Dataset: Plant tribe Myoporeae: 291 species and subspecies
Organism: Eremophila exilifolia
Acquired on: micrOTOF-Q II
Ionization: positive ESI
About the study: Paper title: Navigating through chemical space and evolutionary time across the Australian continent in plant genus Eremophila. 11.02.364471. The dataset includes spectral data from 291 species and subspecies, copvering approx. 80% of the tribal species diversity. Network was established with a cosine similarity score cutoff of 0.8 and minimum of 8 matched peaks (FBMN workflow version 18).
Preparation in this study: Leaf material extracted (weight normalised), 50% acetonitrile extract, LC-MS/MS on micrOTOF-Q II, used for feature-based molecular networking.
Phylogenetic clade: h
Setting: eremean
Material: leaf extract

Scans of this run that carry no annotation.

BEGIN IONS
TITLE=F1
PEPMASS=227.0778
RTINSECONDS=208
121.0653 100
149.0599 33
93.0699 30
91.0540 28
77.0379 21
81.0695 12
122.0663 11
79.0524 11
103.0568 10
81.0317 9
105.0708 9
177.0522 9
131.0479 8
119.0479 7
109.0641 7
107.0517 6
150.0679 6
159.0374 6
END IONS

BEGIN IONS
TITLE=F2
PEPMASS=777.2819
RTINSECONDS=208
227.0921 100
209.0792 82
177.0470 12
228.0985 10
191.0731 10
210.0824 9
163.0619 7
181.0873 7
326.1430 6
178.0698 6
211.0895 5
371.1249 5
149.0585 5
179.0706 5
79.0893 4
193.0822 4
325.1080 4
END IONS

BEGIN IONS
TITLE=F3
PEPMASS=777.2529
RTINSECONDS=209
227.0908 100
209.0828 84
210.0845 14
177.0506 13
228.0992 12
181.0880 9
149.0613 8
371.1208 5
97.0321 4
229.1044 4
193.0936 3
191.0692 3
353.0942 3
END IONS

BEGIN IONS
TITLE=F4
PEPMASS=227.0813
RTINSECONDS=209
121.0640 100
149.0603 46
93.0688 43
131.0492 21
91.0557 18
105.0695 17
103.0520 13
81.0707 12
79.0525 11
81.0321 10
122.0671 9
177.0493 8
71.0107 8
77.0389 7
95.0490 6
107.0499 6
151.0834 5
119.1367 4
END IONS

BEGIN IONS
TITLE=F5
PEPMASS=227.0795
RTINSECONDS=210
121.0650 100
149.0576 38
91.0537 35
93.0693 32
103.0552 29
77.0394 27
131.0481 25
95.0489 18
79.0531 17
134.0362 14
81.0705 13
107.0486 11
122.0703 10
94.0702 9
159.0400 7
92.0561 6
119.0488 6
71.0152 6
END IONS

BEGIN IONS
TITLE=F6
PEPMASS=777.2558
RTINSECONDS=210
227.0917 100
209.0815 82
228.0906 13
210.0828 8
177.0520 7
181.0859 4
335.1025 4
325.1065 4
229.1235 3
149.0571 3
371.1360 3
END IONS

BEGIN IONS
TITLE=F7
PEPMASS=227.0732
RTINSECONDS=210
121.0647 100
149.0581 34
91.0530 27
77.0370 22
93.0710 20
122.0679 14
79.0542 13
81.0665 12
131.0528 12
103.0548 11
94.0722 10
150.0670 9
177.0590 9
105.0664 8
95.0500 7
159.0437 7
135.0804 7
119.0928 6
END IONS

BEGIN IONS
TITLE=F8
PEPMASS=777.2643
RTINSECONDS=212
227.0912 100
209.0810 81
228.0930 19
210.0809 12
181.0824 7
177.0523 6
149.0614 5
325.1065 4
229.0979 4
209.1474 4
81.0695 3
191.0669 3
373.1418 3
325.1677 3
371.1227 3
227.2000 3
444.8426 3
END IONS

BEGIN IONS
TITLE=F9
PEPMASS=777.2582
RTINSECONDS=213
227.0910 100
209.0795 79
228.0932 15
177.0536 8
149.0619 7
191.0703 7
210.0817 5
325.1117 5
163.0642 4
211.0938 3
371.1412 3
181.0853 3
195.0625 3
229.1046 3
121.0656 2
209.1783 2
END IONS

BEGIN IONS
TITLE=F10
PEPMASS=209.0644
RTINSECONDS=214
121.0660 100
91.0541 64
93.0697 60
77.0394 25
149.0594 24
105.0678 22
103.0555 22
79.0545 21
122.0653 16
131.0443 12
81.0336 9
109.0647 8
135.0729 8
107.0867 7
81.0761 7
146.0623 6
92.0582 5
99.0422 5
END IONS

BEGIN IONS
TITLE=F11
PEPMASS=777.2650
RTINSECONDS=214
227.0925 100
209.0808 76
228.0940 19
210.0896 11
229.1065 8
177.0571 7
181.0847 7
191.0723 4
163.0567 4
149.0643 4
371.1405 2
374.1423 2
211.0895 2
END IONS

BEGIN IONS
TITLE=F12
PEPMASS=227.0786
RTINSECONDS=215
121.0657 100
93.0701 37
149.0588 36
91.0539 26
77.0375 24
131.0484 15
103.0542 14
81.0307 10
122.0693 10
81.0743 9
159.0414 8
79.0560 7
92.0547 7
107.0477 7
111.0448 6
105.0712 6
150.0593 6
119.0491 5
END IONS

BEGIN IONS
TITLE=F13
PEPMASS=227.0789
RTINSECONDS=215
121.0647 100
149.0599 36
93.0691 34
91.0544 23
103.0537 21
77.0376 16
131.0495 11
105.0677 8
81.0328 8
150.0873 6
94.0712 6
177.0540 6
122.0697 6
81.0712 5
78.0429 5
79.0571 5
159.0577 5
105.0445 5
END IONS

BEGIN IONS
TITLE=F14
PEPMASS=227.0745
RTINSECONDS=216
121.0655 100
149.0587 51
93.0703 46
103.0531 28
91.0556 26
77.0368 20
79.0530 15
105.0716 14
81.0703 12
131.0492 10
122.0645 10
159.0425 9
81.0312 8
191.0702 5
94.0705 5
150.0636 5
111.0427 5
163.0807 4
END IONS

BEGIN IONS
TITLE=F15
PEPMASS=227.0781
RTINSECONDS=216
121.0655 100
149.0594 48
91.0543 42
93.0695 40
103.0546 33
81.0685 23
77.0391 23
131.0486 15
107.0463 13
159.0440 12
81.0347 11
122.0647 10
177.0530 10
79.0562 9
119.0488 9
109.0653 8
105.0692 7
104.0571 5
END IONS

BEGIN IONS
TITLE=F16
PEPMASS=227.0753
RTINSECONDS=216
121.0640 100
149.0599 46
93.0690 42
91.0539 25
103.0538 23
77.0374 23
81.0709 16
107.0463 13
131.0491 12
122.0652 11
79.0538 10
150.0650 7
105.0708 6
119.0473 5
104.0805 5
159.0387 5
177.0511 5
134.0368 4
END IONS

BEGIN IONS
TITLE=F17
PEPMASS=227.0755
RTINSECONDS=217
121.0642 100
93.0696 37
149.0604 37
91.0554 26
122.0676 25
77.0381 19
81.0690 17
103.0552 15
79.0518 6
81.0322 5
131.0478 5
159.0422 5
105.0417 5
107.0463 4
132.0535 4
160.0388 4
177.0593 4
104.0547 4
END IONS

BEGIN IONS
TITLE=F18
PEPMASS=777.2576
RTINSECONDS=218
227.0916 100
209.0802 81
228.0898 16
210.0826 13
181.0858 9
149.0606 7
177.0551 7
325.1126 5
371.1375 4
163.0627 4
191.0686 2
193.0887 2
389.1454 2
END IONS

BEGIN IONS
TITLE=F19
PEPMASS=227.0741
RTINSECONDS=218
121.0652 100
149.0587 53
93.0700 40
91.0539 27
103.0540 21
81.0699 20
77.0397 13
122.0684 12
131.0484 11
150.0631 9
79.0554 9
133.0639 7
119.0514 7
135.0782 6
159.0440 5
147.0457 5
177.0493 5
107.0527 5
END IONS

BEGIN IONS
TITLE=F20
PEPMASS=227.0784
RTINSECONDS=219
121.0651 100
149.0571 44
93.0704 39
77.0379 29
91.0547 21
103.0554 20
131.0478 15
81.0703 15
79.0548 12
122.0689 9
177.0535 8
107.0475 6
95.0477 6
81.0342 5
105.0716 5
150.0678 5
94.0741 5
111.0420 4
END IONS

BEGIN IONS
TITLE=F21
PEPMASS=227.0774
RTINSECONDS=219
121.0646 100
149.0594 35
93.0707 32
91.0533 17
77.0374 12
122.0700 11
81.0698 10
79.0526 9
103.0535 8
131.0503 7
105.0675 7
81.0323 5
94.0719 5
177.0540 5
147.0420 4
119.0512 4
92.0594 4
159.0467 4
END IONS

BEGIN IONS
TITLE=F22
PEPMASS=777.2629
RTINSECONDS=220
227.0912 100
209.0807 83
228.0944 14
210.0858 11
181.0860 9
177.0539 7
191.0704 7
149.0585 6
325.1133 3
371.1286 2
163.0611 2
END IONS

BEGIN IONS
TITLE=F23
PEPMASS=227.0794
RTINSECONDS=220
121.0635 100
149.0595 55
93.0705 35
91.0545 25
103.0556 19
77.0383 18
131.0488 12
81.0709 10
81.0343 7
122.0690 7
107.0456 6
105.0661 6
150.0620 6
132.0542 5
159.0433 5
177.0511 5
79.0558 5
105.0406 4
END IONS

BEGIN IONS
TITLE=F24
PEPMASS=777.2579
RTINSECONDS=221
227.0916 100
209.0811 76
228.0932 16
210.0852 9
181.0851 6
177.0565 6
163.0609 4
149.0589 4
191.0669 3
325.1177 3
371.1306 3
178.0549 2
229.0941 2
150.0629 2
END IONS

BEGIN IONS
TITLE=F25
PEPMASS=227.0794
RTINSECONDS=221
121.0659 100
149.0607 62
93.0700 40
91.0536 38
77.0382 20
81.0692 18
131.0492 15
103.0544 15
79.0519 10
105.0438 8
159.0421 7
105.0694 7
177.0551 7
81.0312 6
150.0613 6
122.0707 6
119.0498 5
94.0727 5
END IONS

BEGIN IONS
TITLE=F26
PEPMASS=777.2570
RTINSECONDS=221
227.0903 100
209.0815 77
228.0956 11
210.0850 8
177.0544 7
325.1060 6
149.0567 5
181.0884 4
371.1349 3
229.1004 2
END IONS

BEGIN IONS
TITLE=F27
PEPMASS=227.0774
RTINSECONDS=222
121.0648 100
149.0591 47
93.0701 35
91.0537 32
122.0670 16
77.0391 14
131.0503 13
103.0547 12
79.0554 10
81.0697 9
81.0328 7
159.0415 7
105.0702 7
177.0533 6
92.0601 5
119.0444 4
147.0430 4
105.0435 4
END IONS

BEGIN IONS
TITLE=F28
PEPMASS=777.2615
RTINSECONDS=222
227.0910 100
209.0805 78
228.0941 14
210.0851 10
177.0529 7
149.0602 5
181.0871 4
191.0712 4
371.1370 3
325.1059 3
END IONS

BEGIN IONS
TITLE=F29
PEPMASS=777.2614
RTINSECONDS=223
227.0912 100
209.0803 86
228.0940 14
210.0863 5
149.0596 5
181.0853 4
177.0539 4
163.0553 3
229.0986 3
END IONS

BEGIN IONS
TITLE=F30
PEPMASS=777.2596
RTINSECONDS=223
227.0921 100
209.0800 75
228.0940 11
210.0863 10
177.0540 7
181.0857 7
149.0605 5
325.1123 3
191.0728 3
195.0615 3
371.1304 3
END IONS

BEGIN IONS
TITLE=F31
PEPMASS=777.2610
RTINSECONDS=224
227.0909 100
209.0810 72
228.0933 12
149.0603 6
210.0881 6
177.0552 5
181.0865 5
191.0703 4
229.0947 3
325.1130 3
END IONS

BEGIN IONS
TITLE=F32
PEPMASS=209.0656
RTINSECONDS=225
121.0651 100
149.0589 45
93.0704 38
103.0548 35
91.0541 29
77.0384 27
131.0490 16
79.0527 13
159.0421 12
107.0470 9
81.0677 7
95.0489 7
150.0616 6
122.0718 5
105.0688 5
132.0609 5
119.0474 4
78.0481 4
END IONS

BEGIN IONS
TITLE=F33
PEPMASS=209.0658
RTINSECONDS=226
121.0652 100
91.0537 38
149.0609 35
77.0390 34
93.0693 32
103.0560 24
131.0487 14
92.0561 10
79.0554 10
81.0691 9
122.0700 8
105.0692 7
94.0729 7
159.0426 6
177.0502 6
105.0446 5
81.0326 5
119.0513 4
END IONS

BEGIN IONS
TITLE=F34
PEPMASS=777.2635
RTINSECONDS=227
227.0913 100
209.0806 76
228.0945 11
210.0852 9
177.0540 6
149.0607 6
181.0859 4
191.0687 3
163.0602 2
325.1163 2
END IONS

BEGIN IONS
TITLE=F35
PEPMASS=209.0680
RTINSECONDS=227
121.0649 100
93.0701 53
149.0592 50
91.0533 48
77.0378 30
103.0536 29
122.0658 13
131.0472 12
81.0690 12
79.0528 10
92.0573 10
105.0708 6
107.0503 6
109.0615 5
105.0512 5
120.0601 5
159.0423 4
78.0455 4
END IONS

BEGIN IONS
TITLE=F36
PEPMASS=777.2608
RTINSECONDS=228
227.0921 100
209.0811 70
228.0942 12
210.0839 7
177.0539 5
149.0600 5
181.0865 4
191.0706 3
371.1378 2
325.1111 2
163.0600 2
END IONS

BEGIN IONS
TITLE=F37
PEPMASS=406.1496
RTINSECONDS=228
149.0598 100
209.0816 89
177.0561 66
191.0691 30
227.0892 19
181.0860 15
159.0427 14
121.0627 12
150.0591 11
178.0556 8
93.0740 6
149.1093 6
145.0484 6
210.0834 6
192.0636 5
105.0699 5
195.0693 4
167.0728 4
END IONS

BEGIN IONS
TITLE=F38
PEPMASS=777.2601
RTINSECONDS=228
227.0912 100
209.0809 67
228.0941 12
210.0841 7
149.0605 6
177.0545 5
181.0847 4
191.0684 3
325.1092 2
371.1268 2
END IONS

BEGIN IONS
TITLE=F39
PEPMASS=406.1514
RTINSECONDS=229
149.0589 100
209.0800 94
177.0551 81
181.0849 27
227.0891 20
121.0658 20
191.0715 20
150.0620 18
210.0877 18
159.0422 9
178.0589 8
211.0849 5
85.0295 5
179.0544 5
182.0894 4
173.0911 4
192.0806 4
145.0502 4
END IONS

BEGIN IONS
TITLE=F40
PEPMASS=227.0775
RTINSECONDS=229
121.0649 100
149.0588 50
93.0700 44
91.0544 36
103.0548 24
81.0701 18
77.0391 16
131.0499 10
159.0406 8
79.0532 8
122.0727 7
81.0338 7
150.0656 6
177.0531 5
105.0686 4
107.0492 4
94.0705 4
119.0508 3
END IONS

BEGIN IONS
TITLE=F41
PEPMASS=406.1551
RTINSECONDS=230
149.0582 100
177.0546 67
209.0805 66
191.0701 19
210.0827 18
181.0856 17
227.0898 16
178.0555 13
121.0618 9
159.0436 8
150.0632 6
85.0304 5
163.0753 5
195.0644 4
127.0399 4
192.0692 4
153.0954 3
91.0565 3
END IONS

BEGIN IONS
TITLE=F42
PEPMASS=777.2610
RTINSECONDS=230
227.0911 100
209.0807 69
228.0954 12
177.0530 7
210.0851 7
181.0860 7
149.0615 4
191.0681 3
371.1364 2
163.0604 2
END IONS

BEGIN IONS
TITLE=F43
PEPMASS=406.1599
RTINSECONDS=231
149.0591 100
209.0815 69
177.0536 52
191.0707 24
227.0929 14
181.0862 13
150.0612 11
210.0788 9
121.0621 9
159.0410 8
178.0558 7
79.0537 5
85.0281 5
81.0684 4
107.0455 4
192.0707 3
131.0505 3
182.0895 3
END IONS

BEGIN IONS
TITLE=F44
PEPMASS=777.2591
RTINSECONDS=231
227.0913 100
209.0809 69
228.0941 12
210.0825 9
177.0528 7
149.0595 5
191.0702 4
181.0867 3
163.0585 3
371.1367 2
229.0971 2
END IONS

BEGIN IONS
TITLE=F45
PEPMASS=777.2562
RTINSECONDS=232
227.0913 100
209.0809 78
228.0942 12
210.0851 7
149.0592 5
177.0540 5
181.0840 4
191.0712 4
163.0610 2
END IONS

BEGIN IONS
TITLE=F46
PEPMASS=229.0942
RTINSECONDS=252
81.0699 100
133.0648 52
111.0434 49
109.0642 37
105.0711 34
79.0532 23
135.0802 19
161.0636 18
137.0554 14
179.0688 14
118.0463 12
151.0786 12
82.0750 11
95.0831 11
83.0521 9
93.0684 8
103.0363 8
110.0663 8
END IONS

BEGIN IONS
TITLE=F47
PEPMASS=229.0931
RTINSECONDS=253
81.0697 100
111.0443 80
133.0653 54
105.0695 52
161.0602 27
151.0751 23
109.0647 22
179.0687 18
79.0525 17
135.0816 15
67.0520 15
137.0578 10
153.0556 10
97.0302 9
71.0129 8
125.0630 8
93.0685 8
83.0471 8
END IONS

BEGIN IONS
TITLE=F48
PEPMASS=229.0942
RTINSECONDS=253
81.0695 100
133.0654 50
105.0690 45
111.0462 43
109.0660 28
79.0526 23
151.0767 20
161.0594 14
125.0622 11
179.0675 10
153.0560 9
135.0819 9
137.0623 8
134.0646 7
91.0525 7
67.0552 6
119.0462 6
106.0747 5
END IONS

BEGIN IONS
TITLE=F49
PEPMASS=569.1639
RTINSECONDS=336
177.0539 100
195.0678 27
178.0569 18
195.1169 6
493.2060 5
389.1399 5
193.0954 5
145.0368 5
321.1001 4
207.0667 4
146.0170 4
391.4151 4
END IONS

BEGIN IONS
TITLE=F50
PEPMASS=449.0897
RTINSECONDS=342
287.0560 100
288.0553 32
288.1088 11
147.1241 5
175.1345 5
END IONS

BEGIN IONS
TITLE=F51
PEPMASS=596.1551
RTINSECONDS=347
287.0545 100
449.1078 45
288.0572 19
450.1082 14
85.0289 4
129.0543 4
71.0507 4
451.1169 2
289.0647 2
147.0621 2
END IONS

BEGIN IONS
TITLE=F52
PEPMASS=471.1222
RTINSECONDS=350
163.0386 100
85.0284 46
71.0484 40
129.0563 23
147.0655 14
325.0930 14
164.0443 10
181.0551 5
177.0510 4
326.0924 4
72.0553 4
130.0553 3
169.0517 3
76.0482 3
321.0838 3
97.0245 3
183.0481 2
404.9447 2
END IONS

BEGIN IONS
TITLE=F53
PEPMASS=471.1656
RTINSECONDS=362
163.0383 100
85.0276 47
71.0492 32
129.0563 24
325.0888 12
147.0660 11
164.0426 10
177.0564 9
181.0532 4
326.1035 3
165.0486 3
309.1399 3
97.0270 2
339.1207 2
130.0554 2
143.1011 2
182.0479 2
132.0968 2
END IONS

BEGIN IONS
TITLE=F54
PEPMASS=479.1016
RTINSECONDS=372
317.0656 100
163.0386 65
164.0418 24
318.0718 24
325.0865 10
319.0697 5
326.0948 5
293.3351 4
302.0365 4
153.0515 4
177.0515 4
307.1031 4
155.1008 4
288.1608 4
135.1077 3
END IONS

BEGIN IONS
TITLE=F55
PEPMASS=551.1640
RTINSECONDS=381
177.0536 100
178.0563 17
339.1048 15
321.0926 6
195.0614 4
145.0282 4
196.0622 2
323.1753 2
133.0353 2
END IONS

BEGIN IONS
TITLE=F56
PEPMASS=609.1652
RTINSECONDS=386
301.0689 100
463.1179 74
302.0763 19
464.1329 11
163.0389 8
464.2185 6
147.0648 4
301.1788 4
465.1270 3
303.0984 3
71.0514 3
303.0649 3
85.0307 3
72.0496 3
177.0574 3
463.0038 3
129.0602 2
237.1443 2
END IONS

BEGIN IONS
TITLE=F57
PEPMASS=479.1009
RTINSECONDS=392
317.0641 100
318.0724 14
163.0365 12
127.0370 10
85.0285 7
283.1610 6
145.0454 5
END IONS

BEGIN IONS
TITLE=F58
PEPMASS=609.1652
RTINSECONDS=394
301.0709 100
463.1214 57
302.0730 14
464.1234 12
129.0548 5
85.0293 5
309.1056 3
71.0525 3
147.0621 2
609.1647 2
END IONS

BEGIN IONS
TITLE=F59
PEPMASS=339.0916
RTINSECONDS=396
177.0543 100
145.0285 27
81.0316 21
109.0290 14
178.0561 9
85.0284 9
99.0414 7
143.0425 7
159.0788 7
109.0646 6
121.0956 6
195.0637 6
145.0909 5
127.0362 5
117.0300 5
END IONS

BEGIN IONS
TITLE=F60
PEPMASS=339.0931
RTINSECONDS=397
177.0530 100
145.0282 34
178.0582 13
195.0648 7
147.0853 7
81.0318 6
146.0307 6
109.0293 6
117.0325 6
321.0861 6
97.0243 6
157.1017 5
247.0676 5
150.0984 4
69.0334 4
229.1826 4
219.1136 4
END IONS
